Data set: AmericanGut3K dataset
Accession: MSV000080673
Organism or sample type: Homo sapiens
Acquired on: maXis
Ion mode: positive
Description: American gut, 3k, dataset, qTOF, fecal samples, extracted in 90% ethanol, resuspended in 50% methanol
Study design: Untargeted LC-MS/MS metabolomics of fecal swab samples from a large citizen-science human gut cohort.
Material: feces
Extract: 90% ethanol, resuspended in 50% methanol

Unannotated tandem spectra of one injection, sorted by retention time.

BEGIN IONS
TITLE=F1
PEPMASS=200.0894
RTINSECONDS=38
117.936 62
122.058 45
128.959 42
137.969 51
155.980 66
158.004 40
158.963 161
160.955 72
176.010 55
176.911 40
180.938 64
200.091 999
END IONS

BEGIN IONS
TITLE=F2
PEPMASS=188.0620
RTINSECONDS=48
84.960 999
114.970 368
120.952 351
129.974 543
135.950 473
140.995 473
158.928 368
163.941 982
181.957 491
END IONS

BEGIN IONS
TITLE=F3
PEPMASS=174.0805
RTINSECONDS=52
87.046 999
131.934 633
140.949 799
142.969 933
146.963 933
174.082 733
END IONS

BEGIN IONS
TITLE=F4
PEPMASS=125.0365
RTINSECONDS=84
84.962 999
102.972 120
112.936 44
120.004 46
125.037 48
END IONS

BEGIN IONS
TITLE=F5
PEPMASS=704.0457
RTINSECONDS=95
243.903 73
305.949 107
311.906 59
332.938 93
403.896 80
412.284 62
459.872 73
485.932 114
507.757 90
518.017 76
520.005 80
540.014 76
584.394 114
601.066 90
602.039 90
610.636 73
615.265 169
622.022 55
643.891 104
644.009 999
645.022 145
685.974 62
END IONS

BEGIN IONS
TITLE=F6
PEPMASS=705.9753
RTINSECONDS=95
168.030 49
240.077 43
320.195 49
336.869 46
336.949 52
361.930 84
386.853 54
462.989 111
570.334 49
582.020 60
595.233 49
603.029 43
640.716 52
643.876 49
644.009 999
645.007 266
646.002 46
705.982 310
END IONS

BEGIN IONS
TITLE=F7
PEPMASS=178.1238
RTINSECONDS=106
119.050 143
121.062 44
136.939 38
156.977 40
158.962 86
178.125 999
END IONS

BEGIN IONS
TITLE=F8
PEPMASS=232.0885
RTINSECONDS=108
120.908 522
149.018 522
170.129 999
170.926 409
176.946 386
177.979 477
205.008 590
206.009 477
END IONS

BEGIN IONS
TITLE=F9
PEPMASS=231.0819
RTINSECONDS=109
181.086 72
184.961 66
188.996 82
207.956 66
210.230 59
231.081 999
END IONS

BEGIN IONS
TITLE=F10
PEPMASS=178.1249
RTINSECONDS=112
117.935 33
119.052 148
120.980 39
128.953 31
134.954 39
137.962 28
158.956 28
178.124 999
END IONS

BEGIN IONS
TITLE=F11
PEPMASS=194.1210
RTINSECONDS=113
133.076 70
135.044 212
170.971 70
194.119 999
END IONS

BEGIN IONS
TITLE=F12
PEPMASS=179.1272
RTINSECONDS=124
97.994 214
103.043 248
119.022 288
119.050 999
140.953 161
179.125 966
END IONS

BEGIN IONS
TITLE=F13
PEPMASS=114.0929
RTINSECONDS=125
90.949 207
91.056 47
100.944 61
108.962 26
114.094 999
END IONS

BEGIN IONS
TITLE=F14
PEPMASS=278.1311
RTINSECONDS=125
98.978 141
130.079 90
154.132 120
160.963 107
183.914 94
191.071 73
192.859 124
213.932 158
217.977 107
231.052 111
231.929 107
232.047 111
235.028 171
235.875 73
243.039 77
247.934 132
249.006 68
259.082 184
259.118 999
260.120 359
278.130 363
END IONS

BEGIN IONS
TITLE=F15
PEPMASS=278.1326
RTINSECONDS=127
131.002 85
168.960 74
177.012 158
213.924 77
233.135 63
236.144 155
254.005 81
254.909 81
259.116 999
260.120 173
END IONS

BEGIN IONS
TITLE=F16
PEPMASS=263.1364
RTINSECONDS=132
123.023 20
133.102 23
261.132 999
263.135 283
END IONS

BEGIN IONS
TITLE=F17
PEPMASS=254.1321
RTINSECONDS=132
87.043 46
89.062 440
103.042 213
103.079 30
119.071 24
121.086 100
131.044 26
131.071 100
133.087 343
147.069 56
151.098 51
177.114 109
179.967 32
191.094 21
195.120 62
207.125 238
208.130 52
232.973 39
235.050 22
235.116 117
235.996 22
239.149 999
END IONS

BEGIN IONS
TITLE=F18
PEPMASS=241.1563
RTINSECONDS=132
89.060 999
90.067 294
107.072 217
108.071 279
133.089 782
134.093 767
135.098 201
151.095 286
152.100 248
178.116 736
196.128 163
197.123 147
215.920 194
217.011 163
222.137 217
241.157 279
END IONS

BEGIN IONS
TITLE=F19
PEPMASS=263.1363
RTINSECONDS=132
261.132 999
263.137 386
END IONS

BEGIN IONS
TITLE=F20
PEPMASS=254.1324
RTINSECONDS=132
87.046 69
89.062 454
90.068 20
103.041 260
119.069 24
121.090 96
131.072 59
133.088 519
147.067 83
177.117 21
182.028 23
195.122 36
207.125 191
208.134 55
209.127 33
235.118 73
239.150 999
END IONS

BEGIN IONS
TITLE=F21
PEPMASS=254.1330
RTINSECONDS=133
87.047 94
89.062 581
103.041 273
103.077 44
104.044 47
119.076 32
121.088 260
131.072 190
133.088 505
134.087 20
147.068 112
151.099 91
163.097 45
177.114 86
195.128 42
207.124 324
208.127 25
235.122 127
239.151 999
254.132 40
END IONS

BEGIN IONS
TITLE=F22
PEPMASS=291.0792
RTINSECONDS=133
115.008 125
133.102 47
159.037 43
177.996 40
201.053 34
206.014 43
231.085 80
243.830 30
247.095 55
249.008 37
249.032 28
257.050 39
265.098 52
289.089 999
291.082 353
END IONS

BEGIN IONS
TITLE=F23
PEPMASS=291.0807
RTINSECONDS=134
88.992 35
115.009 35
133.022 30
142.062 27
176.091 50
178.049 37
232.087 45
232.105 57
242.867 30
280.920 40
289.048 37
289.089 999
291.082 214
END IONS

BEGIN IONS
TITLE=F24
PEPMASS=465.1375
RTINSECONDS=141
143.037 115
188.981 58
222.945 98
225.010 102
237.015 115
239.144 54
261.064 75
294.881 108
300.932 75
324.230 91
341.376 85
357.095 75
382.123 81
385.085 81
396.955 85
397.444 91
421.066 58
441.111 98
444.237 75
444.995 85
463.084 68
465.141 999
END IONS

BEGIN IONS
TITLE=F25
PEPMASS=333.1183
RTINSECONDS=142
92.935 52
154.945 52
219.885 50
231.084 205
232.090 41
233.093 45
256.984 38
262.049 57
268.887 52
271.818 45
275.112 193
289.086 72
303.867 62
308.899 50
312.990 91
333.115 999
END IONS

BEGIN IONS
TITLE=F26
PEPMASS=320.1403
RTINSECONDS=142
91.050 40
118.927 38
169.023 37
171.066 55
200.915 48
223.890 45
253.984 43
261.135 58
275.109 169
276.106 54
277.015 41
296.013 44
303.145 62
306.275 48
320.141 999
END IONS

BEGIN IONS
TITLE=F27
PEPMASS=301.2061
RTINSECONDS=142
89.062 300
133.087 338
134.092 27
177.114 173
195.125 24
221.137 21
239.153 40
283.176 999
284.178 120
END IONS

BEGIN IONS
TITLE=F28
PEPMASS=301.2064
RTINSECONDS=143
89.062 272
133.088 277
177.114 136
195.126 35
239.151 23
283.176 999
284.180 159
285.182 25
END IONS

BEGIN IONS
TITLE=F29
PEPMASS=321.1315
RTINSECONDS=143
261.131 75
319.137 999
321.133 133
END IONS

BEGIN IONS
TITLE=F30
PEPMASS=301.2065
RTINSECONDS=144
89.062 234
133.087 259
177.113 125
195.123 28
239.151 24
283.176 999
284.179 125
END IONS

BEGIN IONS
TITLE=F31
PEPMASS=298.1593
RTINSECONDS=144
87.046 87
89.062 439
103.041 238
131.072 67
133.087 421
147.068 77
163.099 30
175.097 63
177.114 199
191.093 34
195.126 26
221.143 28
239.148 43
251.150 68
269.163 20
283.176 999
END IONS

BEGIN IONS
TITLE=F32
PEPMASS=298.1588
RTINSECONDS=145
87.046 58
89.062 662
103.040 420
104.044 31
131.072 112
133.087 440
147.069 68
163.100 102
165.113 31
175.102 120
177.113 255
178.118 23
191.092 49
195.122 40
207.126 31
221.142 27
235.108 30
239.149 29
251.148 81
279.146 51
283.176 999
298.159 32
END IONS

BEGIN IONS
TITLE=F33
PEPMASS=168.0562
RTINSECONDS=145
77.041 40
82.020 39
83.980 45
84.963 54
113.031 44
122.045 45
125.988 52
126.046 135
135.049 40
139.053 317
145.016 26
146.045 66
148.056 83
149.025 23
150.093 29
151.097 28
155.047 67
156.055 34
162.006 41
163.030 32
168.055 999
END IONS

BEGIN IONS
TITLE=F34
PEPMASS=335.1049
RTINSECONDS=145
145.024 33
159.033 26
163.034 31
177.031 31
178.951 26
188.985 25
205.033 20
221.085 20
233.076 42
241.004 22
251.078 39
260.320 21
265.096 90
275.109 85
277.102 41
333.116 999
335.103 288
END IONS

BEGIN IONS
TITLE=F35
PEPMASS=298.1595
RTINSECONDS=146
87.046 176
89.062 519
103.042 591
103.079 71
104.048 40
131.073 178
133.086 494
134.094 46
147.067 48
163.099 132
165.112 95
175.097 95
177.018 44
177.086 64
177.112 159
194.931 52
195.123 51
209.107 44
221.033 44
251.149 133
283.176 999
298.157 71
END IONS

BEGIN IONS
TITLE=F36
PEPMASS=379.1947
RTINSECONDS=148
84.965 66
166.054 58
173.038 63
207.061 91
227.045 85
227.197 63
231.924 126
249.102 55
251.081 66
253.089 60
255.233 71
278.983 93
297.102 60
313.202 71
331.210 69
354.977 77
357.278 88
358.036 60
361.157 209
362.144 192
377.174 69
379.192 999
END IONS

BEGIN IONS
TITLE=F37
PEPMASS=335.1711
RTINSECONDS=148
147.004 52
156.973 71
184.955 75
189.044 59
238.873 61
242.970 66
255.038 59
260.011 71
265.032 56
276.108 78
295.199 47
303.141 157
328.907 78
333.114 529
333.207 80
335.169 999
END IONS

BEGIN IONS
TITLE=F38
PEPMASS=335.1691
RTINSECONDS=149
99.990 82
195.126 77
197.036 55
234.131 116
240.035 92
275.115 87
277.077 50
282.037 50
282.115 45
293.042 45
303.140 280
333.122 333
335.167 999
END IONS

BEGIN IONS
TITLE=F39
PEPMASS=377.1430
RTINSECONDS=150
113.061 58
140.067 39
163.151 41
193.083 53
231.078 51
240.992 46
279.130 56
284.843 58
287.948 63
314.855 61
317.214 49
320.139 44
322.004 70
333.106 68
338.833 44
375.217 53
377.141 999
END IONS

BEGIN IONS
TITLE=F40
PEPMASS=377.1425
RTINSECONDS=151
153.021 91
186.966 101
201.994 57
207.116 101
213.073 116
230.936 101
239.040 63
240.001 75
254.013 66
257.041 53
275.115 107
297.153 60
326.997 75
329.010 82
337.062 116
348.241 75
353.188 66
362.134 75
375.189 97
377.144 999
END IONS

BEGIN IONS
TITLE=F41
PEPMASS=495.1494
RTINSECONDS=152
159.116 52
183.078 47
219.019 54
242.827 33
253.083 33
269.072 44
327.981 54
330.059 55
331.209 44
350.003 44
359.243 38
375.197 75
376.203 88
394.859 44
410.961 33
416.202 54
418.136 42
419.984 44
424.955 36
452.906 38
477.458 41
495.147 999
END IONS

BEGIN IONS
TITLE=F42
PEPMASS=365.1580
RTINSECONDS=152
231.090 22
319.132 28
363.164 999
365.157 290
END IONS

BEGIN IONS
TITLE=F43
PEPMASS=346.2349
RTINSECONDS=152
89.062 541
90.066 24
133.088 431
134.092 57
177.113 188
178.116 27
195.125 21
221.140 58
239.148 41
283.176 45
327.202 999
328.206 309
329.207 44
344.230 65
END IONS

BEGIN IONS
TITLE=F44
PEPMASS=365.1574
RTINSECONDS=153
305.156 82
322.125 21
363.120 40
363.165 999
365.157 944
END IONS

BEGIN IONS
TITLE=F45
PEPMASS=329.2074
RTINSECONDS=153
89.062 999
90.066 68
133.087 975
134.091 98
177.114 411
178.116 67
195.124 23
221.138 50
239.149 71
283.176 60
327.202 879
329.210 37
END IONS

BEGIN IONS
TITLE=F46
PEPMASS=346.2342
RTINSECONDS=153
89.062 390
90.066 23
133.087 407
134.091 43
177.114 152
178.115 30
183.080 22
221.138 47
239.149 51
283.177 40
327.202 999
328.206 274
329.208 47
344.226 40
END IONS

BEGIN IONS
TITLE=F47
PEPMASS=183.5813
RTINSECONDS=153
89.061 42
97.963 29
100.991 95
107.091 36
113.967 47
117.038 42
126.047 299
127.976 29
133.006 46
139.053 711
140.085 43
141.958 78
145.019 238
146.024 32
148.059 339
148.128 31
159.974 43
161.068 999
162.065 56
163.027 224
169.019 36
181.042 91
END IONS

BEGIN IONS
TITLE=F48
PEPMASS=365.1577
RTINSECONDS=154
305.158 124
363.163 999
365.159 154
END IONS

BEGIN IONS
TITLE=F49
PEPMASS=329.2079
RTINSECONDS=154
89.062 907
90.065 100
133.087 999
134.090 67
177.114 431
178.115 79
195.126 23
221.138 77
239.150 72
283.175 76
327.202 782
329.208 25
END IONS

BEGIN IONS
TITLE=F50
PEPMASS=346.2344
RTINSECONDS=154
89.062 533
90.065 35
133.087 526
134.091 54
177.113 196
221.137 26
239.150 44
283.179 40
327.202 999
328.205 292
329.207 50
344.227 86
END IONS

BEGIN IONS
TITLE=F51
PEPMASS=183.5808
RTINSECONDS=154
97.968 67
117.042 206
124.990 70
126.047 141
137.015 60
139.054 654
141.960 132
145.017 97
148.069 114
155.112 60
159.972 58
161.021 65
161.066 999
162.069 148
163.025 97
181.036 130
182.047 51
END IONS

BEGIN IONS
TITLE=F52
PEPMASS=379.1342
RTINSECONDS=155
79.057 30
119.051 32
121.100 32
129.893 30
147.011 31
177.044 68
189.044 28
203.003 33
233.070 48
251.081 33
275.125 25
276.117 25
277.089 50
278.091 28
295.121 39
319.137 171
330.863 32
334.902 32
354.406 27
355.190 33
377.143 999
379.132 649
END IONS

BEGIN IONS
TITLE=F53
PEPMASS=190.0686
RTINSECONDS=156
116.944 77
123.963 71
125.966 66
126.046 51
138.031 77
139.055 288
148.931 57
152.067 83
161.066 177
167.979 60
168.061 106
171.083 57
177.044 126
185.050 51
190.067 999
END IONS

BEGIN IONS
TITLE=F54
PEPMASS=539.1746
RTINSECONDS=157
142.944 17
163.139 14
171.141 20
196.064 18
209.055 14
220.893 16
221.047 22
243.125 14
265.097 20
307.674 16
374.942 17
419.227 149
420.228 42
437.203 14
437.248 16
439.236 36
444.714 23
465.530 23
474.688 17
493.008 17
524.250 14
539.175 999
END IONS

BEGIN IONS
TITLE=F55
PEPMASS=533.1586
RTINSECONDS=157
90.065 63
133.089 24
181.042 28
189.046 48
215.056 34
233.070 39
251.079 38
277.099 43
321.114 41
338.986 27
353.111 26
376.172 31
384.963 25
437.148 38
437.236 999
438.244 74
451.235 56
453.198 136
467.222 25
476.656 26
531.207 60
533.157 239
END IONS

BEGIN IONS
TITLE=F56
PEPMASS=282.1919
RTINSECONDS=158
75.046 45
87.048 35
89.062 189
90.067 33
97.104 35
107.082 41
121.087 28
133.089 310
134.089 28
153.072 40
177.114 247
193.100 28
207.079 34
207.121 34
216.947 47
234.918 32
250.044 29
261.015 32
265.166 258
266.163 49
271.076 42
282.194 999
END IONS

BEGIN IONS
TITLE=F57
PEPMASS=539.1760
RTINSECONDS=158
116.971 25
176.929 24
264.957 25
265.098 28
265.162 23
276.125 26
283.070 25
306.121 32
321.031 27
330.867 28
355.083 25
419.227 128
423.336 26
437.236 51
439.236 44
441.111 30
459.033 25
467.099 37
481.138 26
523.260 26
529.052 25
539.175 999
END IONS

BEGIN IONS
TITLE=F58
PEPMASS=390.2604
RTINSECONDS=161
87.047 23
89.062 408
133.088 426
134.090 33
177.113 207
178.117 23
205.092 39
221.140 46
265.164 21
283.176 28
327.202 38
371.228 999
372.232 247
373.233 41
388.254 175
END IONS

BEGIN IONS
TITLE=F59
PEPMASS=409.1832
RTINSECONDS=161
331.169 20
349.179 35
407.190 999
409.185 939
END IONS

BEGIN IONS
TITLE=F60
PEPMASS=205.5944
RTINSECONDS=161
83.071 60
126.046 147
139.054 169
140.998 33
145.018 58
147.024 30
148.059 233
152.064 56
157.020 37
160.059 39
161.014 40
161.066 804
163.029 171
174.074 32
181.041 119
182.843 33
183.079 999
184.087 45
188.087 30
189.047 121
189.206 30
END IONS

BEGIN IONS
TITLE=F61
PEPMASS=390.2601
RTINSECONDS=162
89.062 378
133.088 369
134.092 28
177.113 185
205.093 21
221.140 43
283.176 32
327.202 34
371.228 999
372.232 226
373.235 40
388.254 156
END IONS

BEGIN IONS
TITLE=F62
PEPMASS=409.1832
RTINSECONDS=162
349.183 101
350.186 20
407.189 999
409.185 215
END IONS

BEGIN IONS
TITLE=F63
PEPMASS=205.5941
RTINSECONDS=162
100.994 45
126.045 78
127.048 57
139.053 269
143.002 41
145.020 301
145.121 33
145.947 66
148.060 260
148.092 45
152.062 115
154.071 76
160.947 43
160.997 55
161.067 806
163.030 263
164.034 37
181.037 55
183.052 74
183.079 999
189.042 94
190.064 41
END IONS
